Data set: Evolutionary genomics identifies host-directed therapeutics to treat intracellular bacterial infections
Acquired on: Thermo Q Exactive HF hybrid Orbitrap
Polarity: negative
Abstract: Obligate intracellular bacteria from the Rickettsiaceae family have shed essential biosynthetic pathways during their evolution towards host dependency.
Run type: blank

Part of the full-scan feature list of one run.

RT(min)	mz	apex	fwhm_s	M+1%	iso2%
3.28	953.1468	1.1e5	1	-	-
3.28	509.4212	9.0e4	2	-	-
3.28	355.1875	8.9e4	4	-	-
3.28	379.2802	8.5e4	5	-	-
3.28	524.1525	2.6e5	2	-	-
3.28	374.2734	1.3e5	20	-	-
3.29	666.2526	2.9e5	2	28	-
3.29	705.5664	1.2e5	22	-	-
3.29	729.2489	1.1e5	2	-	-
3.29	463.3452	7.6e4	2	-	-
3.29	447.2185	7.6e4	4	-	-
3.29	587.5086	1.5e5	17	-	-
3.29	301.2172	6.9e4	2	-	-
3.30	473.3064	1.2e5	3	-	-
3.30	295.2642	1.0e5	18	-	-
3.30	381.2290	1.9e5	2	-	-
3.30	379.2689	1.3e5	3	-	-
3.30	768.2760	1.1e5	5	-	-
3.30	662.5380	1.0e5	9	-	-
3.30	427.2350	9.9e4	2	-	-
3.30	298.2466	8.3e4	3	-	-
3.31	453.3953	1.6e5	5	-	-
3.31	262.0209	1.2e5	15	-	-
3.31	482.3339	9.8e4	5	-	-
3.31	337.2058	8.3e4	2	-	-
3.31	441.2516	1.7e5	4	-	-
3.31	403.2645	1.1e5	2	-	-
3.31	370.2441	1.0e5	9	-	-
3.32	250.1448	2.3e5	51	-	-
3.32	579.3483	1.4e5	2	-	-
3.32	677.5370	9.4e4	25	-	-
3.32	443.3383	7.2e4	10	-	-
3.33	481.4261	8.6e4	3	-	-
3.33	652.5252	1.3e5	30	-	-
3.33	366.9933	1.1e5	2	-	-
3.33	645.1915	9.2e4	2	-	-
3.34	734.2911	1.2e5	2	-	-
3.34	746.2472	1.1e5	1	-	-
3.34	355.3218	7.6e4	4	-	-
3.34	473.2427	1.2e5	24	-	-
3.34	344.1356	1.0e5	23	-	-
3.34	301.2173	6.9e4	3	-	-
3.35	393.2954	2.7e5	15	-	-
3.35	232.9244	1.7e5	25	-	-
3.35	379.2794	1.2e5	9	-	-
3.35	301.7948	1.7e5	3	-	-
3.35	445.2218	1.4e5	8	-	-
3.35	415.3220	1.3e5	3	-	-
3.35	367.3581	1.1e5	14	-	-
3.35	517.3001	1.0e5	10	-	-
3.35	267.1967	8.6e4	7	-	-
3.35	311.2957	7.6e4	4	-	-
3.35	606.3240	7.1e4	3	-	-
3.36	465.3243	1.3e5	4	-	-
3.36	788.5464	1.0e5	4	-	-
3.36	438.2940	8.8e4	10	-	-
3.36	689.5365	8.4e4	5	-	-
3.36	308.2676	8.3e4	7	-	-
3.37	283.2570	1.9e5	7	-	-
3.37	381.3377	8.6e4	5	-	-
3.37	353.3062	7.6e4	2	-	-
3.38	301.7877	1.7e5	4	-	-
3.38	337.3114	7.5e4	11	-	-
3.38	768.2768	7.1e4	2	-	-
3.38	365.3425	1.6e5	5	-	-
3.38	455.2505	1.1e5	6	-	-
3.38	682.5711	1.0e5	6	-	-
3.38	691.5524	7.5e4	7	-	-
3.39	466.2601	9.3e4	2	-	-
3.39	310.2024	8.4e4	8	-	-
3.39	381.0094	6.9e4	6	-	-
3.41	653.2355	1.1e5	2	-	-
3.41	672.4172	9.6e4	7	-	-
3.41	497.4217	1.4e5	2	-	-
3.41	379.2683	1.0e5	5	-	-
3.41	441.3224	9.0e4	21	-	-
3.41	270.2520	8.4e4	8	-	-
3.41	446.2629	6.8e4	3	-	-
3.42	358.9950	1.4e5	15	-	-
3.42	405.2688	1.2e5	7	-	-
3.42	333.2801	1.4e5	9	-	-
3.42	366.9935	9.5e4	5	-	-
3.42	640.5251	9.0e4	13	-	-
3.42	461.2915	8.1e4	6	-	-
3.43	623.4906	8.5e4	2	-	-
3.43	407.1877	7.3e4	3	-	-
3.44	636.5221	1.1e5	4	-	-
3.44	788.5467	1.0e5	4	-	-
3.44	295.2643	9.1e4	2	-	-
3.44	701.2530	2.0e5	3	37	-
3.45	462.3262	1.1e5	2	-	-
3.45	682.5724	8.3e4	2	-	-
3.45	455.0142	7.2e4	3	-	-
3.45	743.2643	1.8e5	2	-	-
3.45	698.2794	1.3e5	3	-	-
3.45	311.2958	8.7e4	5	-	-
3.45	560.3497	7.8e4	4	-	-
3.47	726.3882	6.8e4	3	-	-
3.48	313.0786	2.5e5	2	-	-
3.48	266.1514	9.6e4	29	-	-
3.48	404.3100	9.1e4	7	-	-
3.49	717.2486	2.6e5	3	-	-
3.49	236.1051	2.4e5	5	-	-
3.49	507.3753	2.3e5	10	-	-
3.49	221.1543	2.3e5	6	-	-
3.49	419.2392	2.0e5	4	-	-
3.49	439.2840	1.5e5	7	-	-
3.50	634.3467	2.1e5	4	-	-
3.50	344.1355	2.1e5	4	-	-
3.50	405.3040	2.1e5	18	-	-
3.50	597.2627	1.8e5	4	-	-
3.50	671.4671	1.6e5	7	-	-
3.50	529.4632	1.2e5	17	-	-
3.50	457.2292	1.1e5	4	-	-
3.50	450.2452	3.0e5	2	-	-
3.50	329.2698	2.9e5	3	-	-
3.50	441.2535	2.5e5	3	-	-
3.50	298.1299	2.1e5	4	-	-
3.50	676.3932	1.9e5	13	-	-
3.50	523.2569	1.9e5	3	-	-
3.50	753.5260	1.6e5	2	-	-
3.50	483.3282	1.6e5	2	-	-
3.50	305.0231	1.5e5	10	-	-
3.50	387.0265	1.5e5	4	-	-
3.50	287.9944	1.5e5	7	-	-
3.50	645.4510	1.5e5	28	-	-
3.50	292.1920	1.3e5	9	-	-
3.50	423.2757	1.2e5	21	-	-
3.51	373.0106	2.0e5	71	-	-
3.51	352.2128	1.5e5	7	-	-
3.51	332.2697	1.2e5	6	-	-
3.51	378.1539	1.1e5	5	-	-
3.54	476.3418	2.5e5	2	-	-
3.54	445.2218	1.1e5	11	-	-
3.54	416.2842	7.4e4	7	-	-
3.54	257.2393	8.8e4	6	-	-
3.54	400.3069	8.0e4	16	-	-
3.54	331.0001	7.0e4	5	-	-
3.55	540.3186	2.2e5	3	-	-
3.55	299.2591	7.9e4	46	-	-
3.55	310.2026	7.4e4	6	-	-
3.55	587.5086	1.0e5	7	-	-
3.55	255.2409	1.0e5	4	-	-
3.55	405.2679	9.8e4	3	-	-
3.55	623.4907	6.9e4	3	-	-
3.56	283.2571	2.2e5	2	-	-
3.56	422.2932	8.2e4	10	-	-
3.57	308.2678	8.2e4	14	-	-
3.57	674.4860	6.8e4	3	-	-
3.57	284.2586	8.0e4	2	-	-
3.58	677.4350	9.5e4	2	-	-
3.58	266.1513	8.5e4	11	-	-
3.58	473.2429	7.8e4	7	-	-
3.59	337.2364	1.3e5	5	-	-
3.59	251.2016	8.1e4	5	-	-
3.59	448.9970	8.6e4	12	-	-
3.59	648.3723	8.1e4	8	-	-
3.60	460.3471	1.0e5	3	-	-
3.60	626.5090	9.5e4	12	-	-
3.60	517.3001	9.1e4	13	-	-
3.60	554.3338	1.0e5	2	-	-
3.60	787.2901	7.0e4	3	-	-
3.61	313.9312	7.5e4	2	-	-
3.62	299.0061	7.0e4	5	-	-
3.62	407.1876	8.2e4	2	-	-
3.62	379.2794	9.4e4	3	-	-
3.62	699.4974	7.3e4	2	-	-
3.63	461.2915	1.0e5	19	-	-
3.63	650.2579	9.4e4	1	-	-
3.63	339.3269	8.6e4	6	-	-
3.63	255.2408	7.3e4	7	-	-
3.64	757.2801	1.1e5	2	-	-
3.64	388.2789	8.6e4	9	-	-
3.64	301.2175	8.0e4	17	-	-
3.64	366.2707	7.9e4	8	-	-
3.64	267.1967	7.6e4	3	-	-
3.64	330.9999	7.3e4	3	-	-
3.65	1009.2089	1.2e5	2	-	-
3.65	310.2837	9.7e4	2	-	-
3.65	379.2688	7.2e4	2	-	-
3.65	704.5567	6.9e4	1	-	-
3.65	695.2874	1.5e5	2	-	-
3.65	774.2776	1.4e5	2	-	-
3.65	995.1949	9.4e4	1	-	-
3.66	630.3695	9.1e4	14	-	-
3.66	390.2946	8.2e4	7	-	-
3.66	358.9951	1.5e5	65	-	-
3.66	769.2799	1.1e5	2	-	-
3.66	253.2097	6.9e4	3	-	-
3.67	420.3231	1.0e5	22	-	-
3.67	277.1815	7.4e4	10	-	-
3.67	355.1878	8.3e4	3	-	-
3.69	434.3382	8.7e4	19	-	-
3.70	664.5536	8.8e4	4	-	-
3.72	689.2173	1.8e5	2	-	-
3.72	340.2030	8.0e4	7	-	-
3.72	756.5429	1.2e5	3	-	-
3.73	501.1352	7.5e4	5	-	-
3.73	673.2225	2.1e5	2	38	-
3.73	670.2482	1.2e5	2	-	-
3.73	646.4544	8.3e4	7	-	-
3.74	335.2957	9.8e4	12	-	-
3.74	423.3270	9.1e4	2	-	-
3.74	706.5718	7.8e4	12	-	-
3.74	701.2534	1.1e5	3	-	-
3.75	638.5084	7.0e4	7	-	-
3.75	388.2789	7.3e4	6	-	-
3.75	377.2588	6.8e4	6	-	-
3.76	623.4898	7.6e4	6	-	-
3.76	689.5362	8.4e4	3	-	-
3.77	502.3333	1.1e5	2	-	-
3.77	438.2944	8.9e4	8	-	-
3.77	529.2743	7.0e4	6	-	-
3.78	505.3332	2.7e5	3	48	-
3.78	393.2843	1.5e5	5	-	-
3.78	256.0830	7.0e4	7	-	-
3.78	251.2016	6.8e4	11	-	-
3.78	543.3599	1.9e5	3	43	-
3.78	495.3038	1.6e5	2	-	-
3.78	523.3795	1.5e5	2	-	-
3.78	473.2427	6.8e4	4	-	-
3.79	655.4229	1.2e5	2	-	-
3.79	682.5717	7.5e4	20	-	-
3.80	297.2798	1.8e5	4	-	-
3.80	1009.2098	7.2e4	2	-	-
3.80	726.3108	2.1e5	3	31	-
3.80	712.2947	1.4e5	2	-	-
3.80	339.3016	1.3e5	2	-	-
3.80	1023.2258	9.5e4	2	-	-
3.81	1026.1997	2.2e5	2	31	-
3.81	402.2947	1.2e5	10	-	-
3.81	379.2522	7.0e4	4	-	-
3.82	331.0001	8.4e4	23	-	-
3.82	344.9792	7.4e4	12	-	-
3.82	409.3688	6.9e4	2	-	-
3.82	606.3257	7.2e4	5	-	-
3.82	626.5089	6.9e4	6	-	-
3.83	681.2666	1.7e5	2	-	-
3.83	325.3113	1.0e5	9	-	-
3.83	728.2720	7.5e4	4	-	-
3.83	667.5526	1.1e5	22	-	-
3.83	373.2597	8.1e4	28	-	-
3.83	295.2641	7.2e4	6	-	-
3.84	701.2537	1.1e5	2	-	-
3.84	664.5538	7.3e4	3	-	-
3.84	742.3062	1.5e5	2	-	-
3.84	455.0139	8.4e4	16	-	-
3.85	745.2806	2.8e5	3	35	-
3.85	771.2957	1.6e5	3	-	-
3.85	404.3100	9.2e4	12	-	-
3.86	383.3533	1.3e5	15	-	-
3.86	788.5416	1.3e5	4	-	-
3.86	634.5067	1.0e5	21	-	-
3.86	301.7932	1.8e5	4	-	-
3.86	495.4426	8.8e4	3	-	-
3.86	440.3102	7.8e4	4	-	-
3.87	717.2487	1.5e5	2	44	-
3.87	375.1793	7.1e4	22	-	-
3.87	223.0281	9.1e4	5	-	-
3.87	374.2734	7.7e4	19	-	-
3.87	308.2677	7.4e4	21	-	-
3.89	664.5534	7.5e4	2	-	-
3.89	746.1696	1.4e5	5	69	-
3.89	699.2384	9.3e4	2	-	-
3.89	443.3380	7.3e4	32	-	-
3.90	277.1813	7.4e4	23	-	-
3.91	483.3279	1.3e5	9	-	-
3.91	699.4979	1.1e5	17	-	-
3.91	625.2206	1.1e5	2	-	-
3.91	381.0094	7.7e4	17	-	-
3.91	381.3375	1.3e5	2	-	-
3.91	624.2412	1.1e5	2	-	-
3.91	539.4687	8.0e4	4	-	-
3.91	256.0830	7.9e4	7	-	-
3.91	383.3167	7.6e4	4	-	-
3.92	502.3331	2.6e5	3	39	-
3.92	617.3662	1.1e5	11	-	-
3.92	482.3333	1.1e5	4	-	-
3.92	344.9792	9.4e4	5	-	-
3.92	726.3887	6.9e4	3	-	-
3.92	253.2097	8.0e4	7	-	-
3.92	355.1876	7.9e4	16	-	-
3.92	337.2056	7.0e4	6	-	-
3.92	310.2834	6.9e4	6	-	-
3.93	606.3251	7.9e4	6	-	-
3.94	398.2912	1.4e5	11	-	-
3.95	641.4106	9.9e4	2	-	-
3.95	301.7931	1.5e5	5	-	-
3.96	568.3497	1.3e5	3	-	-
3.96	556.2681	7.1e4	3	-	-
3.96	630.3693	6.9e4	29	-	-
3.96	425.3641	2.2e5	4	-	-
3.96	284.9905	9.5e4	22	-	-
3.96	648.3720	7.5e4	12	-	-
3.97	1037.2415	7.3e4	1	-	-
3.98	504.3735	2.3e5	3	-	-
3.98	339.3268	1.0e5	17	-	-
3.98	267.1967	8.3e4	19	-	-
3.98	393.3741	7.0e4	5	-	-
3.98	1040.2157	2.3e5	3	34	-
3.99	313.9311	7.2e4	7	-	-
4.00	698.2791	7.5e4	1	-	-
4.00	421.2991	7.6e4	4	-	-
4.00	701.2538	1.3e5	3	-	-
4.01	678.2894	9.0e4	3	-	-
4.01	815.3223	7.8e4	5	-	-
4.01	295.2643	7.5e4	4	-	-
4.02	582.3656	9.1e4	2	-	-
4.02	488.3785	8.0e4	2	-	-
4.02	768.2767	7.6e4	3	-	-
4.03	352.9780	7.0e4	3	-	-
4.03	717.2493	1.4e5	3	-	-
4.04	301.7937	1.5e5	1	-	-
4.04	682.5719	6.9e4	7	-	-
4.04	681.2670	1.4e5	3	-	-
4.04	506.2715	1.2e5	2	-	-
4.04	289.0872	8.9e4	32	-	-
4.04	802.3094	7.7e4	3	-	-
4.05	517.3002	9.4e4	21	-	-
4.06	301.7881	1.4e5	8	-	-
4.06	626.2210	8.0e4	2	-	-
4.07	797.3108	8.1e4	2	-	-
4.07	677.3923	7.7e4	9	-	-
4.07	445.2219	8.0e4	4	-	-
4.07	617.3666	6.9e4	10	-	-
4.08	819.5197	9.1e4	3	-	-
4.08	785.3116	8.5e4	3	-	-
4.08	411.3482	1.9e5	14	-	-
4.09	301.2173	8.3e4	14	-	-
4.10	561.3045	7.3e4	2	-	-
4.10	664.5532	7.1e4	11	-	-
4.11	400.3071	6.8e4	10	-	-
4.12	393.2971	1.6e5	5	-	-
4.12	834.3041	1.1e5	4	-	-
4.13	574.3239	1.3e5	3	-	-
4.13	440.9983	9.8e4	6	-	-
4.13	837.2797	9.3e4	5	-	-
4.13	407.2836	7.3e4	3	-	-
4.13	495.3039	2.1e5	3	42	29
4.13	639.2371	1.0e5	2	-	-
4.14	619.3102	1.6e5	3	-	-
4.14	573.3202	2.8e5	3	-	-
4.14	438.2943	9.3e4	28	-	-
4.14	606.3248	7.5e4	9	-	-
4.14	338.1975	7.3e4	9	-	-
4.14	548.3387	7.2e4	2	-	-
4.15	393.1719	7.7e4	12	-	-
4.15	337.3114	2.4e5	29	-	-
4.15	835.2645	1.1e5	5	-	-
4.15	853.2744	1.1e5	3	-	-
4.16	978.5963	2.3e5	3	58	-
4.16	915.6006	2.2e5	3	76	24
4.16	952.5811	9.9e4	2	-	-
4.16	626.5100	9.7e4	7	-	-
4.16	975.6228	8.3e4	1	-	-
4.17	727.2695	8.9e4	4	-	-
4.17	448.9968	7.7e4	13	-	-
4.17	1054.2319	2.1e5	3	40	-
4.17	338.3147	9.4e4	10	-	-
4.17	443.3381	8.1e4	3	-	-
4.17	251.2015	7.7e4	18	-	-
4.18	726.2661	2.8e5	3	-	-
4.18	826.2596	1.1e5	5	-	-
4.18	404.3099	7.4e4	20	-	-
4.18	1037.2409	7.2e4	2	-	-
4.19	714.2745	1.2e5	3	-	-
4.19	316.1042	6.9e4	13	-	-
4.19	323.1866	6.8e4	18	-	-
4.20	456.2749	9.6e4	3	-	-
4.20	617.3659	7.3e4	3	-	-
4.20	643.2122	1.5e5	3	-	-
4.21	495.3042	1.7e5	4	-	-
4.21	654.3033	1.3e5	3	-	-
4.21	698.2792	2.7e5	3	24	-
4.21	684.2634	1.4e5	3	27	-
4.22	729.2853	1.4e5	3	-	-
4.22	726.3095	9.4e4	3	-	-
4.22	664.5536	8.0e4	15	-	-
4.22	381.0094	7.1e4	23	-	-
4.23	636.2418	1.1e5	4	-	-
4.23	745.2799	7.6e4	2	-	-
4.24	673.4822	1.9e5	63	-	-
4.24	425.2913	9.4e4	19	-	-
4.24	741.3298	7.2e4	2	-	-
4.24	388.2790	7.0e4	4	-	-
4.24	378.1538	7.4e4	19	-	-
4.25	754.3418	2.5e5	3	38	-
4.25	727.2695	7.4e4	3	-	-
4.25	740.3265	1.4e5	4	-	-
4.26	338.1977	7.2e4	7	-	-
4.26	737.3267	7.0e4	3	-	-
4.27	756.3043	1.7e5	3	-	-
4.27	752.3264	1.2e5	5	-	-
4.27	301.7902	1.3e5	4	-	-
4.27	777.2789	7.7e4	3	-	-
4.28	696.4277	6.9e4	6	-	-
4.28	827.6172	1.9e5	4	52	-
4.28	770.3375	1.4e5	4	41	-
4.29	813.6007	1.6e5	3	50	-
4.29	301.7943	1.4e5	3	-	-
